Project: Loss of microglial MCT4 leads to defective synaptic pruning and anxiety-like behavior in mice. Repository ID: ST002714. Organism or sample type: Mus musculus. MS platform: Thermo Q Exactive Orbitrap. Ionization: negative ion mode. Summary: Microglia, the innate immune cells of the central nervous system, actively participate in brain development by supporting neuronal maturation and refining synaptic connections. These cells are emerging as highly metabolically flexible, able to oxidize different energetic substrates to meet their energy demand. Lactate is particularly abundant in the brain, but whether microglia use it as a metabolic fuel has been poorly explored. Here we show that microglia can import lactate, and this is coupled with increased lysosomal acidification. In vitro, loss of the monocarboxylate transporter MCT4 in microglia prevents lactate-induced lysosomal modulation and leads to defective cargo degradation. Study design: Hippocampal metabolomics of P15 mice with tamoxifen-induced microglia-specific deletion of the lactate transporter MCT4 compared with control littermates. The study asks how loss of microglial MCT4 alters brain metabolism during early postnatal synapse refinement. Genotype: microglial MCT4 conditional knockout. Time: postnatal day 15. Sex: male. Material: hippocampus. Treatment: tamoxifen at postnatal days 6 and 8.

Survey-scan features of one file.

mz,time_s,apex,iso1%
65.013,209,1.1e5,-
172.062,209,9.9e4,-
90.008,210,4.1e5,3
116.024,210,1.7e5,7
157.051,210,1.7e5,9
117.019,210,1.3e5,-
104.024,210,1.1e5,-
118.003,210,1.0e5,-
69.008,210,9.9e4,-
159.030,210,9.7e4,-
283.264,210,2.4e6,19
613.559,210,1.3e5,47
265.148,210,1.2e5,-
309.280,212,1.0e5,18
116.927,216,2.3e6,-
117.927,216,3.2e5,-
509.361,220,3.2e5,35
341.174,220,1.1e5,-
106.039,220,5.2e6,-
221.121,224,5.5e5,8
533.406,224,5.1e5,37
135.944,224,3.3e5,-
365.218,224,2.2e5,19
255.233,224,1.7e5,16
305.197,224,1.5e5,14
283.264,224,1.5e5,18
701.594,224,1.4e5,55
281.248,224,1.3e5,18
137.939,224,1.3e5,-
511.357,224,1.1e5,-
116.927,224,1.1e7,0
117.927,224,1.6e6,9
88.002,224,4.5e5,-
114.933,224,4.4e5,-
121.028,224,4.3e5,-
159.065,224,1.5e5,9
746.512,224,1.3e5,50
215.092,224,1.2e5,11
748.528,224,1.2e5,50
722.513,224,1.2e5,40
814.539,224,1.0e5,47
87.007,224,1.0e5,-
128.034,225,7.5e5,-
519.390,225,2.8e5,39
124.006,225,2.0e5,-
135.030,225,1.7e5,-
351.202,225,1.7e5,20
275.054,225,1.6e5,-
129.054,225,9.9e4,-
141.015,225,5.7e5,17
127.000,226,6.0e5,-
115.919,226,3.1e5,9
159.938,226,2.5e5,-
112.984,226,1.5e5,-
156.942,226,1.1e5,-
134.046,226,1.1e5,-
173.081,226,1.0e5,-
217.002,226,2.4e6,6
234.975,226,2.3e6,5
158.938,226,2.2e6,2
235.973,226,1.2e6,-
202.987,226,6.3e5,-
163.839,226,5.6e5,-
165.836,226,5.3e5,-
187.097,226,1.7e5,-
167.833,226,1.6e5,-
156.990,226,1.5e5,-
177.967,226,1.5e5,-
210.930,226,1.4e5,-
220.959,226,1.4e5,-
221.957,226,1.3e5,-
212.926,226,1.3e5,-
201.112,226,1.2e5,-
118.923,226,4.3e6,-
200.892,226,3.9e6,-
123.901,226,1.7e6,-
125.898,226,1.1e6,4
360.838,226,7.0e5,-
201.892,226,6.0e5,-
89.023,226,5.7e5,-
119.923,226,5.0e5,-
123.968,226,4.2e5,-
165.018,226,2.4e5,9
203.868,226,2.2e5,-
205.866,226,2.0e5,-
117.018,226,1.9e5,-
174.953,226,1.7e5,-
202.889,226,1.7e5,-
160.910,226,1.4e5,-
145.049,226,1.4e5,-
129.018,226,1.2e5,-
243.160,226,1.1e5,-
100.966,226,1.1e5,-
122.968,227,8.2e6,-
276.874,227,2.4e6,-
114.935,227,2.3e6,2
96.959,227,1.6e6,-
278.870,227,1.2e6,-
180.940,227,1.0e6,-
320.880,227,6.3e5,-
277.874,227,4.9e5,-
103.002,227,2.7e5,-
124.965,227,2.5e5,-
280.866,227,2.4e5,-
279.870,227,2.2e5,-
358.843,227,2.1e5,26
242.903,227,1.5e5,-
156.996,227,1.4e5,-
94.979,227,1.6e6,-
98.970,227,1.5e6,-
198.896,227,1.2e6,-
96.975,227,4.4e5,-
318.884,227,3.7e5,-
436.820,227,2.2e5,33
416.814,227,1.5e5,33
196.884,227,1.1e5,-
260.913,227,9.8e4,-
238.911,228,9.5e5,-
240.907,228,7.7e5,-
236.915,228,3.8e5,-
199.896,228,2.0e5,-
88.986,228,1.9e5,-
239.911,228,1.4e5,-
378.851,228,1.4e5,24
292.899,228,1.4e5,-
392.824,228,1.3e5,27
316.889,228,1.2e5,-
241.906,228,1.2e5,-
138.889,228,1.1e5,-
258.917,228,1.0e5,-
179.943,228,9.9e4,-
134.893,228,1.3e7,0
135.893,228,1.4e6,5
178.944,228,1.1e6,-
132.899,228,6.4e5,-
354.851,228,4.8e5,26
176.948,228,4.2e5,-
154.946,228,1.5e5,-
94.979,228,2.7e6,-
155.000,228,8.8e5,-
78.957,228,1.7e5,-
135.893,229,1.1e6,-
118.925,229,2.7e5,-
96.968,230,1.3e6,-
196.901,230,8.8e5,-
239.077,230,5.2e5,-
159.893,230,4.3e5,-
76.968,230,2.2e5,-
274.879,230,2.2e5,-
352.856,230,2.0e5,28
240.870,230,2.0e5,-
299.098,230,1.7e5,-
234.871,230,1.3e5,-
154.974,230,1.0e5,-
238.869,231,1.4e5,-
237.870,231,1.3e5,-
194.905,231,2.1e6,-
135.893,231,9.0e5,-
161.099,231,1.1e5,-
162.892,231,6.6e5,-
78.957,231,4.7e5,-
195.905,231,3.5e5,7
296.828,231,1.6e5,-
254.900,231,1.4e5,-
192.910,231,1.1e5,-
117.927,232,6.5e5,-
160.891,232,4.6e5,-
156.894,232,4.2e5,-
158.892,232,2.4e5,-
95.979,232,1.4e5,-
96.968,232,2.0e6,-
164.894,232,2.6e5,-
133.013,232,1.1e5,-
216.853,233,1.5e6,-
294.831,233,1.3e6,-
217.853,233,2.9e5,-
161.893,233,2.8e5,-
347.039,233,1.7e5,-
214.858,233,1.4e5,-
316.778,233,1.4e5,-
292.836,233,1.2e5,17
162.892,234,6.1e5,-
295.831,234,3.5e5,-
135.944,234,1.5e5,-
140.985,236,1.2e5,-
92.024,236,1.2e5,-
94.979,236,2.6e6,-
96.968,236,2.4e6,-
155.000,236,8.9e5,-
78.957,236,4.8e5,-
196.894,236,3.5e5,-
174.946,236,2.9e5,-
140.010,236,2.2e5,-
296.819,236,1.7e5,21
162.892,239,5.2e5,-
91.029,239,1.5e5,-
96.975,239,1.1e5,-
106.040,241,1.9e5,-
78.957,241,3.6e5,-
162.892,242,5.8e5,-
